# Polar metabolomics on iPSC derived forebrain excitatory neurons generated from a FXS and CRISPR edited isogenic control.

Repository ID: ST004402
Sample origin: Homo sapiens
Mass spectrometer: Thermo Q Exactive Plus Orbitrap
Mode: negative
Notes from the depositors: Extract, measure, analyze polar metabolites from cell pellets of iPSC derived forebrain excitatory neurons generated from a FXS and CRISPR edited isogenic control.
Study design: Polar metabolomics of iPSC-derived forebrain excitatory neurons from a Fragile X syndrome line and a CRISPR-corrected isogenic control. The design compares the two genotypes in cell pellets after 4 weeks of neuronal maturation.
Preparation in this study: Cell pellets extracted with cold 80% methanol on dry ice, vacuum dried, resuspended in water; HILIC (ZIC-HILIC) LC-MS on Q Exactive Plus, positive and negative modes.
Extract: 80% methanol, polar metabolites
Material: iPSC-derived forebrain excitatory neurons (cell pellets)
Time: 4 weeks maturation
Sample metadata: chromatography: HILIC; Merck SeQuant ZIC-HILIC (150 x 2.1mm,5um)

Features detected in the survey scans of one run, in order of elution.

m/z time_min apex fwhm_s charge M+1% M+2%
144.056 12.72 2.3e5 6 - - -
137.035 12.72 2.3e5 6 - - -
161.046 12.72 2.2e5 6 - - -
342.044 12.72 2.2e5 12 1 17 2
146.035 12.72 2.2e5 6 - - -
198.078 12.72 2.1e5 6 - - -
177.077 12.72 2.1e5 6 - - -
173.082 12.72 2.1e5 6 - - -
214.073 12.72 1.9e5 6 - - -
146.071 12.72 1.9e5 6 - - -
94.003 12.72 1.8e5 6 - - -
201.078 12.72 1.8e5 6 - - -
116.024 12.72 1.8e5 6 - - -
184.062 12.72 1.8e5 6 - - -
216.089 12.72 1.7e5 6 - - -
164.046 12.72 1.6e5 6 - - -
117.019 12.72 1.6e5 6 - - -
158.046 12.72 1.6e5 6 - - -
75.007 12.72 1.6e5 134 - - -
190.073 12.72 1.6e5 6 - - -
120.019 12.72 1.6e5 6 - - -
152.046 12.72 1.5e5 6 - - -
123.019 12.72 1.4e5 6 - - -
225.089 12.72 1.4e5 3 - - -
178.061 12.72 1.4e5 6 - - -
166.061 12.72 1.4e5 6 - - -
135.055 12.72 1.4e5 6 - - -
150.030 12.72 1.3e5 7 - - -
213.089 12.72 1.3e5 6 - - -
174.066 12.72 1.3e5 6 - - -
147.030 12.72 1.3e5 6 - - -
228.089 12.72 1.3e5 4 1 3 -
196.062 12.72 1.3e5 7 - - -
135.030 12.72 1.3e5 6 - - -
160.062 12.72 1.3e5 6 - - -
191.057 12.72 1.2e5 6 - - -
188.057 12.72 1.2e5 6 - - -
174.078 12.72 1.2e5 6 - - -
200.057 12.72 1.2e5 6 - - -
183.067 12.72 1.2e5 6 - - -
138.030 12.72 1.2e5 6 - - -
212.094 12.72 1.2e5 6 - - -
200.093 12.72 1.1e5 6 - - -
193.072 12.72 1.1e5 6 - - -
132.019 12.72 1.1e5 6 - - -
134.071 12.72 1.1e5 6 - - -
139.050 12.72 1.1e5 6 - - -
159.030 12.72 1.1e5 6 - - -
216.051 12.72 1.1e5 10 - - -
156.056 12.72 1.1e5 7 - - -
151.050 12.72 1.1e5 6 - - -
169.051 12.72 1.1e5 6 - - -
142.040 12.72 1.1e5 6 - - -
205.073 12.72 1.1e5 6 - - -
89.013 12.72 1.1e5 6 - - -
243.100 12.72 1.1e5 3 - - -
118.003 12.72 1.0e5 6 - - -
161.082 12.72 1.0e5 7 - - -
241.084 12.72 1.0e5 3 - - -
143.035 12.72 9.9e4 6 - - -
203.093 12.72 9.9e4 6 - - -
133.059 12.72 9.8e4 6 - - -
211.073 12.72 9.6e4 6 - - -
203.057 12.72 9.6e4 6 - - -
140.045 12.72 9.6e4 6 - - -
199.062 12.72 9.6e4 6 - - -
172.051 12.72 9.2e4 6 - - -
96.055 12.72 9.1e4 6 - - -
158.035 12.72 9.0e4 6 - - -
213.078 12.72 8.9e4 7 - - -
177.041 12.72 8.9e4 6 - - -
158.071 12.72 8.8e4 6 - - -
162.078 12.72 8.7e4 6 - - -
217.073 12.72 8.7e4 6 - - -
165.077 12.72 8.6e4 6 - - -
226.073 12.72 8.5e4 6 - - -
230.104 12.72 8.4e4 3 - - -
155.035 12.72 8.4e4 6 - - -
237.089 12.72 8.2e4 5 - - -
137.046 12.72 7.9e4 6 - - -
199.073 12.72 7.8e4 6 - - -
164.082 12.72 7.8e4 6 - - -
176.046 12.72 7.7e4 6 - - -
135.019 12.72 7.7e4 7 - - -
151.061 12.72 7.6e4 6 - - -
255.100 12.72 7.6e4 4 - - -
176.057 12.72 7.6e4 7 - - -
240.089 12.72 7.5e4 4 - - -
229.084 12.72 7.5e4 3 - - -
104.024 12.72 7.4e4 6 - - -
232.084 12.72 7.3e4 3 - - -
149.035 12.72 7.2e4 6 - - -
190.062 12.72 7.2e4 6 - - -
176.082 12.72 6.8e4 7 - - -
242.105 12.72 6.7e4 4 - - -
182.046 12.72 6.5e4 6 - - -
191.093 12.72 6.4e4 9 - - -
98.035 12.72 6.3e4 7 - - -
244.084 12.72 6.3e4 4 - - -
212.057 12.72 6.3e4 6 - - -
239.105 12.72 6.1e4 6 - - -
162.030 12.72 6.1e4 7 - - -
188.093 12.72 5.9e4 6 - - -
180.077 12.72 5.8e4 7 - - -
167.057 12.72 5.8e4 25 - - -
224.094 12.72 5.7e4 4 - - -
207.088 12.72 5.7e4 4 - - -
223.073 12.72 5.6e4 5 - - -
219.088 12.72 5.6e4 7 - - -
189.041 12.72 5.5e4 6 - - -
251.105 12.72 5.4e4 4 - - -
253.084 12.72 5.3e4 4 - - -
230.068 12.72 5.2e4 6 - - -
215.093 12.72 5.1e4 10 - - -
447.943 12.72 4.9e4 10 1 17 40
218.068 12.72 4.8e4 6 - - -
221.068 12.72 4.7e4 4 - - -
117.045 12.72 4.7e4 7 - - -
227.068 12.72 4.5e4 4 - - -
220.083 12.72 4.5e4 4 - - -
246.100 12.72 4.3e4 6 - - -
76.003 12.72 4.2e4 6 - - -
100.003 12.72 4.2e4 9 - - -
294.111 12.72 4.2e4 3 - - -
444.943 12.72 4.2e4 9 - - -
227.105 12.72 4.2e4 4 - - -
258.100 12.72 4.2e4 6 - - -
159.527 12.72 4.1e4 9 - - -
194.056 12.72 4.1e4 4 - - -
174.041 12.72 4.1e4 6 - - -
155.045 12.72 4.1e4 7 - - -
141.030 12.72 4.0e4 9 - - -
252.100 12.72 4.0e4 5 - - -
197.083 12.72 3.9e4 9 - - -
267.100 12.72 3.8e4 6 - - -
139.014 12.72 3.7e4 4 - - -
264.100 12.72 3.7e4 3 - - -
187.098 12.72 3.6e4 16 - - -
266.116 12.72 3.6e4 6 - - -
257.116 12.72 3.6e4 4 - - -
95.060 12.72 3.5e4 9 - - -
269.116 12.72 3.5e4 6 - - -
249.089 12.72 3.5e4 4 - - -
165.040 12.72 3.4e4 33 - - -
231.100 12.72 3.3e4 4 - - -
271.095 12.72 3.2e4 6 - - -
72.992 12.72 3.2e4 7 - - -
242.068 12.72 3.2e4 4 - - -
229.073 12.72 3.2e4 4 - - -
280.095 12.72 3.1e4 4 - - -
233.104 12.72 3.1e4 4 - - -
112.050 12.72 3.1e4 7 - - -
222.078 12.72 3.1e4 6 - - -
250.085 12.72 3.1e4 4 - - -
419.988 12.72 1.1e5 9 1 27 -
364.027 12.72 4.8e4 12 1 10 -
265.057 12.72 4.0e4 19 - - -
445.942 12.72 3.6e4 10 - - -
209.009 12.74 1.1e5 13 - - -
165.018 12.74 7.7e4 20 - - -
284.041 12.74 4.6e4 10 1 13 -
462.004 12.75 5.9e4 13 - - -
125.899 12.79 4.1e4 6 - - -
165.091 12.81 4.8e4 76 - - -
158.126 12.81 4.3e4 190 - - -
163.039 12.84 3.4e4 76 - - -
72.008 12.84 3.1e4 23 - - -
147.055 12.86 3.6e4 23 - - -
144.066 12.86 3.6e4 35 - - -
143.035 12.86 3.5e4 9 - - -
136.051 12.91 2.4e5 23 - - -
135.019 12.91 3.8e4 22 - - -
94.003 12.91 3.4e4 6 - - -
137.046 12.91 3.3e4 22 - - -
94.040 12.91 3.1e4 7 - - -
74.992 12.94 1.2e5 12 - - -
216.916 12.94 3.2e4 22 - - -
125.899 12.98 3.8e4 10 - - -
180.077 12.98 3.3e4 20 - - -
118.003 12.98 3.2e4 19 - - -
190.062 12.98 3.2e4 13 - - -
294.868 13.01 3.6e4 26 - - -
149.035 13.01 3.2e4 19 - - -
176.046 13.03 4.4e4 33 - - -
147.030 13.11 5.8e4 25 - - -
132.019 13.11 4.4e4 20 - - -
159.030 13.11 4.4e4 26 - - -
125.899 13.11 4.0e4 12 - - -
155.035 13.11 3.6e4 22 - - -
151.062 13.11 3.3e4 9 - - -
199.062 13.13 3.8e4 22 - - -
220.101 13.13 3.3e4 19 - - -
211.097 13.15 3.6e4 38 - - -
132.039 13.15 3.1e4 20 - - -
115.029 13.18 3.1e4 12 - - -
174.107 13.20 4.6e4 22 - - -
143.035 13.23 3.2e4 15 - - -
182.046 13.23 3.2e4 6 - - -
117.927 13.25 2.2e5 48 - - -
131.081 13.25 1.9e5 25 - - -
134.071 13.25 5.6e4 28 - - -
154.946 13.25 4.9e4 126 - - -
293.064 13.25 4.7e4 18 - - -
114.935 13.25 4.5e4 90 - - -
195.085 13.27 6.3e4 22 - - -
125.899 13.27 4.5e4 16 - - -
117.055 13.27 3.8e4 54 - - -
117.074 13.30 4.1e4 73 - - -
105.935 13.32 1.1e5 99 - - -
104.034 13.32 3.5e4 25 - - -
172.957 13.35 1.2e5 164 - - -
221.154 13.35 5.4e4 61 - - -
172.051 13.35 4.5e4 9 - - -
74.992 13.37 1.3e5 6 - - -
123.901 13.37 1.2e5 106 - - -
177.041 13.37 3.6e4 7 - - -
79.029 13.37 3.3e4 9 - - -
159.030 13.37 3.2e4 7 - - -
107.933 13.40 5.4e4 73 - - -
117.019 13.44 5.0e4 16 - - -
125.899 13.47 4.6e4 7 - - -
146.965 13.54 4.2e4 70 - - -
125.899 13.54 3.2e4 7 - - -
115.075 13.57 1.3e5 35 - - -
74.992 13.57 1.2e5 16 - - -
128.932 13.59 2.2e5 87 - - -
117.019 13.61 1.0e5 9 - - -
149.035 13.61 7.5e4 23 - - -
241.084 13.61 6.7e4 3 - - -
134.071 13.61 6.5e4 12 - - -
158.071 13.61 5.9e4 16 - - -
232.084 13.61 5.8e4 4 - - -
244.084 13.61 5.3e4 4 - - -
246.100 13.61 4.3e4 4 - - -
238.073 13.61 4.2e4 9 - - -
257.116 13.61 3.5e4 6 - - -
231.100 13.61 3.5e4 4 - - -
122.966 13.61 3.3e4 60 - - -
227.105 13.61 3.3e4 4 - - -
144.066 13.66 3.6e4 131 - - -
79.029 13.69 3.3e4 10 - - -
94.040 13.69 3.2e4 10 - - -
137.035 13.71 1.8e5 22 - - -
94.003 13.71 1.3e5 10 - - -
117.020 13.71 1.1e5 12 - - -
138.030 13.71 9.0e4 22 - - -
135.019 13.71 8.4e4 13 - - -
132.019 13.71 7.7e4 20 - - -
135.067 13.71 7.4e4 15 - - -
140.045 13.71 6.2e4 16 - - -
151.062 13.71 5.9e4 12 - - -
84.019 13.71 5.4e4 7 - - -
126.030 13.71 4.9e4 7 - - -
207.088 13.71 4.9e4 6 - - -
97.003 13.71 4.8e4 6 - - -
132.039 13.71 4.3e4 12 - - -
76.003 13.71 4.2e4 6 - - -
227.068 13.71 3.9e4 3 - - -
174.041 13.71 3.8e4 6 - - -
136.014 13.71 3.7e4 6 - - -
220.084 13.71 3.5e4 6 - - -
198.936 13.73 3.5e4 76 - - -
141.066 13.73 3.2e4 7 - - -
116.906 13.81 1.7e5 29 - - -
115.075 13.81 1.6e5 39 - - -
188.093 13.81 4.2e4 13 - - -
252.100 13.81 3.6e4 5 - - -
231.088 13.81 3.5e4 6 - - -
125.899 13.81 3.4e4 12 - - -
150.066 13.83 2.4e5 22 - - -
186.078 13.83 2.2e5 23 - - -
162.066 13.83 2.0e5 22 1 9 17
149.046 13.83 2.0e5 22 - - -
189.077 13.83 2.0e5 22 - - -
172.062 13.83 2.0e5 13 - - -
202.073 13.83 1.8e5 22 - - -
133.040 13.83 1.6e5 13 - - -
146.035 13.83 1.5e5 22 - - -
173.082 13.83 1.4e5 52 - - -
116.024 13.83 1.4e5 52 - - -
198.078 13.83 1.4e5 22 - - -
190.073 13.83 1.2e5 22 - - -
216.089 13.83 1.2e5 23 - - -
164.046 13.83 1.2e5 45 - - -
210.078 13.83 1.2e5 13 - - -
214.073 13.83 1.2e5 22 - - -
188.057 13.83 1.1e5 22 - - -
166.061 13.83 1.0e5 22 - - -
174.066 13.83 1.0e5 13 - - -
196.062 13.83 9.7e4 13 - - -
123.019 13.83 9.6e4 52 - - -
120.019 13.83 9.4e4 6 - - -
213.089 13.83 9.3e4 22 - - -
191.057 13.83 9.1e4 22 - - -
200.094 13.83 8.9e4 22 - - -
135.030 13.83 8.7e4 20 - - -
183.067 13.83 8.7e4 13 - - -
185.082 13.83 8.6e4 45 - - -
160.062 13.83 8.4e4 22 - - -
205.073 13.83 8.3e4 13 - - -
133.059 13.83 7.9e4 22 - - -
176.046 13.83 7.6e4 13 - - -
174.078 13.83 7.4e4 22 - - -
199.062 13.83 7.1e4 22 - - -
203.093 13.83 6.9e4 22 - - -
203.057 13.83 6.5e4 13 - - -
155.035 13.83 6.2e4 6 - - -
176.057 13.83 6.1e4 42 - - -
158.071 13.83 5.7e4 35 - - -
118.003 13.83 5.6e4 17 - - -
185.046 13.83 5.5e4 6 - - -
137.046 13.83 5.4e4 19 - - -
190.062 13.83 5.1e4 15 - - -
162.030 13.83 4.9e4 54 - - -
115.029 13.83 4.9e4 10 - - -
242.105 13.83 4.7e4 10 - - -
215.093 13.83 4.6e4 6 - - -
219.088 13.83 4.1e4 12 - - -
186.067 13.83 3.4e4 15 - - -
197.083 13.83 3.3e4 13 - - -
144.019 13.83 3.1e4 12 - - -
87.044 13.86 2.4e5 93 - - -
199.133 13.86 3.2e4 33 - - -
216.934 13.90 3.8e4 121 - - -
72.008 13.93 3.2e4 86 - - -
138.066 13.95 1.1e5 52 - - -
117.019 13.95 8.0e4 4 - - -
94.040 13.95 4.5e4 6 - - -
188.954 13.95 3.1e4 10 - - -
199.073 13.98 6.4e4 29 - - -
182.046 13.98 5.4e4 20 - - -
147.055 13.98 5.1e4 20 - - -
176.082 13.98 4.6e4 54 - - -
267.100 13.98 4.6e4 4 - - -
201.089 13.98 3.4e4 12 - - -
91.039 14.00 4.3e4 121 - - -
125.899 14.02 3.4e4 7 - - -
74.992 14.05 1.4e5 25 - - -
215.093 14.05 4.4e4 26 - - -
144.019 14.05 4.1e4 28 - - -
93.008 14.07 2.4e5 30 - - -
187.062 14.07 2.2e5 29 - - -
128.932 14.07 2.0e5 29 - - -
160.051 14.07 1.8e5 30 - - -
119.024 14.07 1.8e5 30 - - -
144.056 14.07 1.7e5 30 - - -
161.046 14.07 1.6e5 30 - - -
184.062 14.07 1.5e5 29 - - -
158.046 14.07 1.4e5 30 - - -
201.078 14.07 1.3e5 29 - - -
89.013 14.07 1.2e5 17 - - -
152.046 14.07 1.1e5 32 - - -
117.020 14.07 1.0e5 7 - - -
108.055 14.07 9.2e4 55 - - -
169.051 14.07 9.0e4 20 - - -
156.056 14.07 8.8e4 29 - - -
158.035 14.07 8.5e4 19 - - -
211.073 14.07 8.0e4 19 - - -
159.030 14.07 7.8e4 32 - - -
199.062 14.07 7.5e4 30 - - -
162.078 14.07 7.1e4 29 - - -
110.043 14.07 7.0e4 52 - - -
172.051 14.07 7.0e4 30 - - -
255.100 14.07 6.8e4 22 - - -
240.089 14.07 5.9e4 19 - - -
165.077 14.07 5.9e4 28 - - -
229.084 14.07 5.5e4 29 - - -
218.068 14.07 4.8e4 30 - - -
189.041 14.07 4.5e4 12 - - -
108.032 14.07 4.5e4 12 - - -
115.029 14.07 4.5e4 29 - - -
117.045 14.07 4.5e4 28 - - -
119.035 14.07 4.3e4 9 - - -
218.104 14.07 3.7e4 20 - - -
188.093 14.07 3.7e4 19 - - -
174.041 14.07 3.7e4 22 - - -
178.073 14.07 3.7e4 16 - - -
168.041 14.07 3.7e4 10 - - -
156.066 14.07 3.6e4 23 - - -
258.100 14.07 3.6e4 19 - - -
126.030 14.07 3.5e4 25 - - -
158.054 14.07 3.4e4 19 - - -
215.068 14.07 3.3e4 12 - - -
160.892 14.07 3.3e4 7 - - -
220.084 14.07 3.1e4 25 - - -
273.111 14.07 3.1e4 9 - - -
131.060 14.07 3.1e4 12 - - -
125.034 14.10 1.6e5 33 - - -
150.030 14.10 1.1e5 32 - - -
108.038 14.10 9.3e4 29 - - -
142.040 14.10 6.6e4 28 - - -
191.093 14.10 6.3e4 44 - - -
167.057 14.10 4.7e4 96 - - -
100.003 14.10 3.9e4 41 - - -
152.001 14.10 3.7e4 19 - - -
76.003 14.10 3.7e4 10 - - -
115.014 14.12 3.1e4 6 - - -
81.044 14.15 2.2e5 30 - - -
107.043 14.15 2.1e5 54 - - -
124.050 14.15 2.1e5 32 - - -
